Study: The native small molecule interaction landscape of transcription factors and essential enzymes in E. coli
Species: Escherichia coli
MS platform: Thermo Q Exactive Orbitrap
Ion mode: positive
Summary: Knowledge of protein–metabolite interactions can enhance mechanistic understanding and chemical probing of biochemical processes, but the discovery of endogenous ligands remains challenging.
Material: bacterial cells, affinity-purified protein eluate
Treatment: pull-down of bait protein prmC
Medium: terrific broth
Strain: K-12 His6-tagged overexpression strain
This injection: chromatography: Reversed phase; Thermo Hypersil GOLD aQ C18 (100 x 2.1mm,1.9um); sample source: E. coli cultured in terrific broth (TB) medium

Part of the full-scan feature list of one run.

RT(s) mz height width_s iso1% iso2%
12 118.089 1.0e5 12 - -
17 265.359 9.9e4 9 - -
34 265.133 1.5e5 8 - -
39 265.364 1.5e5 33 - -
40 265.130 1.2e5 17 - -
51 265.136 1.3e5 15 - -
54 301.224 1.0e7 5 12 -
54 240.221 7.6e6 12 - -
56 239.224 1.2e9 4 14 34
56 235.237 2.7e8 4 13 -
56 219.242 2.6e7 4 13 -
56 279.263 9.2e6 12 16 -
56 297.183 9.2e6 5 10 55
56 255.219 8.9e6 7 - -
56 277.201 4.7e6 5 - -
56 242.218 3.1e6 8 14 -
56 257.217 2.1e6 8 - -
56 236.235 2.1e6 4 - -
56 279.198 1.2e6 5 - -
56 222.086 6.7e5 7 - -
56 118.157 5.8e5 5 - -
56 131.154 3.1e5 9 - -
59 160.085 3.7e6 4 - -
59 162.082 1.1e6 6 - -
59 1336.341 6.9e5 8 - -
59 263.108 6.6e5 7 - -
59 278.204 5.0e5 7 - -
59 235.334 3.5e5 11 - -
60 118.122 3.5e8 39 6 -
60 140.104 1.5e7 15 7 -
60 292.875 1.2e7 5 - -
60 332.867 6.8e6 6 - -
60 226.903 5.2e6 6 - -
60 241.231 4.8e6 7 - -
60 294.872 3.6e6 5 - -
60 186.911 3.0e6 6 - -
60 164.929 2.9e6 6 - -
60 350.833 2.5e6 5 - -
60 245.098 2.3e6 6 - -
60 284.861 2.1e6 5 - -
60 334.864 1.6e6 6 - -
60 200.125 1.4e6 5 - -
60 390.825 1.4e6 5 - -
60 270.893 1.3e6 5 - -
60 228.901 1.3e6 5 - -
60 304.026 1.3e6 5 - -
60 203.088 1.3e6 6 - -
60 352.830 1.2e6 5 - -
60 257.098 1.2e6 5 - -
60 456.797 1.1e6 5 - -
60 344.018 1.1e6 4 - -
60 319.135 1.1e6 6 - -
60 354.876 9.2e5 5 - -
60 279.080 8.8e5 5 - -
60 409.990 8.2e5 4 - -
60 500.858 8.0e5 5 - -
60 142.947 7.1e5 6 - -
60 189.072 7.0e5 7 - -
60 449.983 6.7e5 6 - -
60 267.080 6.6e5 6 - -
60 301.062 5.1e5 6 - -
60 515.954 4.9e5 5 - -
60 193.044 4.6e5 6 - -
60 333.151 4.1e5 7 - -
60 306.023 4.0e5 5 - -
60 393.171 4.0e5 8 - -
60 211.054 3.8e5 6 - -
60 277.124 3.7e5 5 - -
60 159.062 3.6e5 6 - -
60 141.101 3.5e5 10 - -
60 233.099 2.8e5 5 - -
60 258.216 2.3e5 5 - -
60 299.049 2.2e5 5 - -
60 354.828 2.0e5 5 - -
60 254.898 1.8e5 5 - -
60 289.062 1.5e5 5 - -
62 286.060 4.8e6 38 8 -
62 398.839 4.5e6 5 - -
62 438.832 2.3e6 5 - -
62 246.068 2.1e6 42 - -
62 376.858 1.9e6 5 - -
62 436.014 1.8e6 26 - -
62 504.803 1.8e6 5 - -
62 173.078 1.7e6 8 - -
62 400.836 1.4e6 5 - -
62 460.840 1.3e6 6 - -
62 482.822 1.3e6 6 - -
62 247.114 1.2e6 7 - -
62 544.797 1.2e6 5 - -
62 266.896 1.2e6 6 - -
62 171.062 9.7e5 9 - -
62 301.125 9.2e5 8 - -
62 610.767 8.2e5 5 - -
62 522.840 8.0e5 4 - -
62 440.829 8.0e5 5 - -
62 438.857 7.8e5 6 - -
62 291.140 7.3e5 7 - -
62 266.943 7.1e5 9 - -
62 259.114 6.6e5 8 - -
62 326.053 6.4e5 35 - -
62 566.804 6.3e5 6 - -
62 519.997 6.0e5 20 - -
62 690.803 5.7e5 5 - -
62 650.786 5.6e5 6 - -
62 588.786 5.4e5 5 - -
62 375.161 5.4e5 7 - -
62 672.767 5.3e5 6 - -
62 628.804 5.2e5 5 - -
62 506.801 5.1e5 5 - -
62 378.855 4.9e5 5 - -
62 215.088 4.5e5 8 - -
62 928.657 4.4e5 4 - -
62 643.997 4.4e5 20 - -
62 321.150 4.0e5 5 - -
62 694.750 3.6e5 8 - -
62 289.124 3.6e5 7 - -
62 225.070 3.6e5 6 - -
62 712.785 3.5e5 5 - -
62 341.117 3.1e5 6 - -
62 360.862 3.0e5 5 - -
62 716.731 2.9e5 6 - -
62 449.197 2.9e5 6 - -
62 204.922 2.9e5 12 - -
62 351.060 2.6e5 5 - -
62 756.750 2.4e5 5 - -
62 500.878 2.3e5 7 - -
62 880.750 2.3e5 9 - -
62 522.995 2.3e5 5 - -
62 151.034 1.9e5 12 - -
63 392.024 2.1e6 27 13 -
63 352.032 1.6e6 32 - -
63 497.989 1.4e6 27 - -
63 217.104 1.2e6 7 - -
63 316.920 1.1e6 10 - -
63 370.043 1.0e6 32 15 -
63 261.130 9.2e5 8 - -
63 311.067 9.0e5 6 - -
63 476.007 8.6e5 20 - -
63 541.978 8.5e5 22 - -
63 498.014 6.5e5 25 - -
63 414.032 6.4e5 32 - -
63 299.916 5.9e5 9 - -
63 195.060 5.4e5 7 - -
63 303.140 5.3e5 7 - -
63 205.103 5.2e5 8 - -
63 118.088 4.7e5 9 - -
63 665.979 4.1e5 27 - -
63 354.048 3.9e5 8 - -
63 310.933 3.6e5 7 - -
63 335.166 3.5e5 5 - -
63 749.961 3.5e5 23 - -
63 129.052 3.5e5 9 - -
63 525.984 3.4e5 6 - -
63 420.019 3.4e5 8 - -
63 603.978 3.2e5 21 - -
63 314.055 3.1e5 8 - -
63 347.167 2.9e5 8 - -
63 128.914 2.9e5 10 - -
63 157.083 2.6e5 8 - -
63 855.924 2.5e5 15 - -
63 460.012 2.4e5 8 - -
63 248.083 2.4e5 7 - -
63 515.148 2.3e5 6 - -
63 298.922 2.1e5 15 - -
63 1026.732 2.0e5 9 - -
63 239.086 2.0e5 6 - -
63 377.177 2.0e5 6 - -
63 484.819 2.0e5 5 - -
63 229.104 1.7e5 7 - -
63 142.966 1.6e5 17 - -
63 1191.851 1.4e5 19 - -
64 563.960 1.3e6 23 - -
64 119.120 1.2e6 40 - -
64 432.017 1.2e6 26 - -
64 603.952 8.9e5 21 - -
64 120.127 8.5e5 23 - -
64 457.996 7.9e5 22 - -
64 169.949 5.7e5 17 - -
64 305.156 5.0e5 7 - -
64 349.182 4.7e5 6 - -
64 625.960 4.4e5 21 - -
64 638.833 4.0e5 10 - -
64 307.114 3.5e5 7 - -
64 233.944 3.4e5 9 - -
64 551.836 3.2e5 7 - -
64 393.208 3.0e5 5 - -
64 753.906 2.8e5 16 - -
64 510.887 2.3e5 10 - -
64 345.151 2.1e5 7 - -
64 291.119 2.1e5 7 - -
64 617.808 2.0e5 7 - -
64 181.023 1.9e5 5 - -
64 522.814 1.6e5 10 - -
64 364.904 1.2e5 5 - -
65 302.904 4.4e6 10 5 -
65 408.868 3.2e6 10 6 -
65 236.933 2.0e6 9 - -
65 448.862 1.7e6 10 - -
65 339.908 1.2e6 9 - -
65 554.825 1.1e6 8 - -
65 332.915 1.0e6 9 - -
65 386.886 7.8e5 10 - -
65 356.912 7.6e5 9 - -
65 445.872 6.7e5 9 - -
65 422.884 6.6e5 9 - -
65 193.952 6.0e5 9 - -
65 250.948 5.9e5 10 - -
65 511.844 5.0e5 8 - -
65 576.832 4.5e5 8 - -
65 687.961 4.0e5 17 - -
65 532.869 3.8e5 10 - -
65 833.942 3.3e5 21 - -
65 528.848 2.9e5 8 - -
65 544.842 2.9e5 8 - -
65 822.740 2.8e5 6 - -
65 379.901 2.7e5 8 - -
65 568.841 2.6e5 9 - -
65 722.815 2.5e5 8 - -
65 382.889 2.5e5 9 - -
65 700.832 2.4e5 12 - -
65 744.796 2.3e5 7 - -
65 815.906 2.3e5 15 - -
65 1085.887 2.3e5 15 - -
65 634.812 2.2e5 6 - -
65 784.815 2.2e5 8 - -
65 704.778 2.2e5 8 - -
65 229.141 2.1e5 14 - -
65 800.712 2.1e5 10 - -
65 290.883 2.0e5 20 - -
65 437.018 2.0e5 20 - -
65 806.798 2.0e5 9 - -
65 647.942 2.0e5 16 - -
65 594.869 1.9e5 8 - -
65 939.906 1.8e5 19 - -
65 731.924 1.8e5 17 - -
65 890.780 1.7e5 9 - -
66 235.237 3.7e8 14 13 1
66 208.938 9.0e6 16 - -
66 314.902 7.6e6 15 3 -
66 636.791 6.0e6 12 8 4
66 420.866 4.2e6 13 4 -
66 236.235 3.2e6 14 - -
66 720.773 2.9e6 9 12 6
66 1136.739 2.7e6 10 19 10
66 764.736 2.6e6 10 11 -
66 804.757 2.6e6 10 8 5
66 342.897 2.5e6 10 - -
66 698.765 1.9e6 10 9 -
66 760.791 1.8e6 10 11 -
66 928.756 1.8e6 9 14 12
66 990.756 1.8e6 9 20 6
66 742.755 1.8e6 8 9 -
66 826.737 1.7e6 9 14 -
66 150.127 1.7e6 14 16 -
66 1242.703 1.7e6 8 24 -
66 514.832 1.4e6 9 - -
66 1326.685 1.2e6 8 23 -
66 950.738 1.1e6 8 - -
66 1012.738 1.1e6 10 21 -
66 1034.720 1.1e6 8 - -
66 1096.720 1.1e6 9 22 -
66 910.721 1.0e6 10 - -
66 1100.665 8.3e5 9 - -
66 1348.667 8.3e5 8 - -
66 1140.684 8.0e5 6 - -
66 620.796 7.9e5 8 - -
66 1188.592 7.1e5 8 - -
66 438.879 6.6e5 7 - -
66 1286.666 6.5e5 8 - -
66 1432.646 6.4e5 8 - -
66 848.717 5.8e5 8 - -
66 372.907 5.8e5 8 - -
66 946.792 5.0e5 14 - -
66 1454.632 5.0e5 6 - -
66 492.850 4.9e5 8 - -
66 994.701 4.8e5 7 - -
66 416.897 4.7e5 7 - -
66 844.722 4.3e5 6 - -
66 470.869 4.3e5 9 - -
66 1388.686 4.3e5 10 - -
66 972.719 4.1e5 8 - -
66 248.930 4.0e5 14 - -
66 1494.647 3.8e5 9 - -
66 1392.630 3.8e5 7 - -
66 1206.629 3.6e5 9 - -
66 478.871 3.5e5 6 - -
66 1330.630 3.3e5 6 - -
66 1038.663 3.3e5 7 - -
66 771.943 3.2e5 14 - -
66 888.740 3.1e5 9 - -
66 164.143 3.0e5 13 - -
66 1166.610 2.7e5 6 - -
66 140.959 2.7e5 12 - -
66 726.760 2.2e5 9 - -
66 1374.594 2.1e5 6 - -
66 1290.610 2.0e5 7 - -
66 356.855 1.2e5 12 - -
66 413.265 1.1e5 15 - -
67 128.953 2.3e8 21 1 1
67 274.909 1.0e8 15 3 1
67 234.917 9.8e7 16 2 1
67 340.881 5.6e7 14 4 2
67 168.945 4.1e7 20 - -
67 380.873 3.7e7 14 3 2
67 446.845 2.5e7 13 5 2
67 318.899 2.0e7 15 4 2
67 486.838 1.6e7 12 5 3
67 402.881 1.5e7 14 5 3
67 424.863 1.5e7 13 5 2
67 552.809 1.4e7 10 6 -
67 486.864 9.1e6 13 8 3
67 296.917 8.1e6 17 4 -
67 570.846 7.8e6 12 8 4
67 508.846 7.2e6 12 6 4
67 530.827 6.9e6 12 6 3
67 658.772 6.3e6 9 8 5
67 654.828 6.2e6 10 8 4
67 592.801 6.1e6 10 6 4
67 592.827 6.1e6 13 8 5
67 464.882 5.9e6 14 6 5
67 548.864 5.9e6 13 8 5
67 526.882 5.7e6 13 9 4
67 252.927 5.6e6 14 - -
67 380.899 5.4e6 15 5 -
67 632.846 5.4e6 13 11 7
67 614.809 5.4e6 12 9 6
67 676.810 5.2e6 9 10 5
67 698.792 5.2e6 9 8 7
67 716.828 4.7e6 10 11 6
67 782.773 3.2e6 9 12 6
67 358.891 3.2e6 12 6 -
67 354.894 3.0e6 14 - -
67 800.810 2.9e6 10 10 6
67 906.774 2.7e6 10 12 7
67 884.792 2.7e6 10 18 8
67 954.683 2.6e6 9 11 10
67 822.791 2.5e6 9 11 4
67 738.810 2.5e6 10 14 7
67 1052.756 2.5e6 9 16 -
67 968.774 2.4e6 10 17 -
67 694.846 2.3e6 13 12 -
67 1074.738 1.9e6 9 17 -
67 1158.720 1.8e6 9 20 8
67 778.828 1.6e6 10 10 -
67 1220.721 1.6e6 9 25 -
67 932.701 1.5e6 9 14 -
67 1180.702 1.3e6 7 - -
67 976.663 1.2e6 9 - -
67 1264.685 1.2e6 7 - -
67 1016.655 1.1e6 7 - -
67 358.917 1.1e6 19 - -
67 1304.703 1.0e6 8 24 -
67 398.884 1.0e6 9 - -
67 1030.774 9.9e5 8 - -
67 1082.627 9.8e5 7 - -
67 1056.701 9.6e5 9 - -
67 844.773 9.6e5 9 - -
67 870.699 9.1e5 8 - -
67 866.724 9.0e5 9 - -
67 526.830 8.7e5 13 - -
67 1370.649 7.3e5 6 - -
67 405.880 7.2e5 10 - -
67 1228.589 7.0e5 7 - -
67 1118.701 6.9e5 7 - -
67 1410.668 6.8e5 8 - -
67 1202.683 6.7e5 7 - -
67 1122.618 6.6e5 9 - -
67 1114.756 6.0e5 10 - -
67 1144.629 5.6e5 10 - -
67 862.809 5.2e5 12 - -
67 1224.666 5.1e5 7 - -
67 1294.557 4.8e5 6 - -
67 1246.647 4.7e5 7 - -
67 1078.683 4.7e5 10 - -
67 462.876 4.4e5 9 - -
67 669.924 4.2e5 22 - -
67 1184.647 4.0e5 10 - -
67 1400.520 3.8e5 6 - -
67 889.745 3.8e5 6 - -
67 682.796 3.6e5 7 - -
67 598.814 3.4e5 9 - -
67 1334.557 3.3e5 6 - -
67 1312.591 3.2e5 9 - -
67 448.886 3.1e5 13 - -
67 1250.592 3.1e5 8 - -
67 1060.646 3.1e5 10 - -
67 196.940 3.0e5 14 - -
67 554.850 2.9e5 10 - -
67 1308.646 2.7e5 7 - -
67 1268.631 2.3e5 10 - -
67 1001.906 2.1e5 17 - -
67 138.089 2.0e5 12 - -
67 1472.661 2.0e5 8 - -
67 1191.692 1.9e5 5 - -
67 678.851 1.9e5 7 - -
67 210.942 1.9e5 13 - -
67 1391.292 1.4e5 15 - -
67 292.920 1.4e5 9 - -
69 124.109 5.0e6 33 7 -
69 186.109 4.0e6 25 9 -
